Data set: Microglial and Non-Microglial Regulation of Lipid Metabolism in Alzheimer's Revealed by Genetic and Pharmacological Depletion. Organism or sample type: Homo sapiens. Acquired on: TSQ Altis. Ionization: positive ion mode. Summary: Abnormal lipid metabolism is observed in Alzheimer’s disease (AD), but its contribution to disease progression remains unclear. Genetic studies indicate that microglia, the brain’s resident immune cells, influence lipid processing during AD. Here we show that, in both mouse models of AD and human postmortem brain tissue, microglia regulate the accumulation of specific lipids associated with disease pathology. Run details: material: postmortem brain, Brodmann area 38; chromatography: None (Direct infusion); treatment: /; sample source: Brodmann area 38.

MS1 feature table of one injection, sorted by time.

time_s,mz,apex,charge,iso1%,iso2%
382,964.3,2.7e5,-,-,-
382,976.8,2.4e5,-,-,-
382,600.8,2.1e5,-,-,-
382,954.8,2.7e5,-,-,-
382,863.1,1.7e5,-,-,-
383,612.7,2.8e5,-,-,-
383,924.6,2.7e5,-,-,-
383,874.3,2.4e5,-,-,-
383,936.3,2.3e5,-,-,-
384,986.7,2.8e5,1,80,-
384,881.2,2.7e5,-,-,-
385,955.5,2.5e5,1,93,-
385,702.9,2.0e5,-,-,-
386,901.1,2.7e5,-,-,-
386,664.2,2.7e5,-,-,-
386,827.2,2.5e5,-,-,-
386,979.4,2.8e5,-,-,-
386,920.7,2.8e5,-,-,-
386,939.4,2.4e5,-,-,-
386,948.6,2.2e5,-,-,-
386,967.9,2.1e5,-,-,-
387,909.9,2.6e5,-,-,-
387,885.4,2.3e5,-,-,-
388,729.1,2.7e5,-,-,-
388,924.0,2.6e5,-,-,-
388,917.8,2.5e5,-,-,-
389,983.2,2.4e5,-,-,-
390,892.3,2.8e5,-,-,-
390,659.1,2.3e5,-,-,-
390,989.9,2.7e5,-,-,-
390,959.3,2.6e5,-,-,-
390,926.0,2.5e5,-,-,-
390,991.7,2.3e5,-,-,-
390,981.0,2.2e5,-,-,-
391,640.7,2.8e5,-,-,-
391,942.1,2.7e5,-,-,-
391,997.1,2.5e5,-,-,-
391,609.7,2.4e5,-,-,-
392,667.8,2.6e5,-,-,-
392,919.3,2.4e5,-,-,-
392,907.0,2.3e5,-,-,-
392,937.2,2.2e5,-,-,-
393,744.1,2.7e5,-,-,-
393,894.0,2.4e5,-,-,-
393,986.4,2.4e5,-,-,-
393,884.2,2.2e5,-,-,-
393,886.3,2.0e5,-,-,-
393,957.3,1.8e5,-,-,-
394,875.6,2.7e5,-,-,-
394,887.1,2.7e5,-,-,-
394,943.1,2.4e5,-,-,-
394,985.6,2.3e5,-,-,-
394,690.2,2.0e5,-,-,-
394,602.0,1.9e5,-,-,-
394,877.7,2.8e5,-,-,-
394,716.4,2.6e5,-,-,-
395,979.0,2.2e5,-,-,-
396,831.3,2.6e5,-,-,-
396,921.2,2.0e5,-,-,-
396,992.2,1.9e5,-,-,-
397,870.1,2.7e5,-,-,-
398,891.3,2.7e5,-,-,-
398,964.7,2.5e5,-,-,-
398,983.7,2.3e5,-,-,-
398,610.0,2.3e5,-,-,-
398,953.2,2.7e5,-,-,-
398,924.2,2.7e5,-,-,-
398,994.2,2.6e5,-,-,-
398,726.0,2.1e5,-,-,-
398,837.3,2.0e5,-,-,-
399,635.1,2.5e5,-,-,-
399,924.8,2.3e5,-,-,-
400,860.0,2.3e5,-,-,-
402,982.9,2.6e5,-,-,-
402,852.3,2.6e5,-,-,-
402,894.7,2.5e5,-,-,-
402,888.1,2.5e5,-,-,-
402,824.9,2.0e5,-,-,-
402,882.1,1.9e5,-,-,-
402,609.8,2.4e5,-,-,-
403,628.9,2.6e5,-,-,-
404,644.0,2.1e5,-,-,-
405,856.0,2.2e5,-,-,-
406,960.3,2.6e5,-,-,-
406,957.7,2.8e5,-,-,-
406,828.1,2.6e5,-,-,-
407,900.9,2.6e5,-,-,-
408,873.0,1.8e5,-,-,-
409,883.1,2.7e5,-,-,-
409,859.8,2.5e5,-,-,-
409,657.7,2.2e5,-,-,-
409,970.0,2.2e5,-,-,-
411,621.7,2.8e5,-,-,-
411,869.3,2.3e5,-,-,-
412,875.9,2.6e5,-,-,-
412,983.8,2.0e5,-,-,-
413,889.9,2.2e5,-,-,-
414,914.1,2.7e5,-,-,-
414,610.1,2.3e5,-,-,-
415,959.6,2.1e5,-,-,-
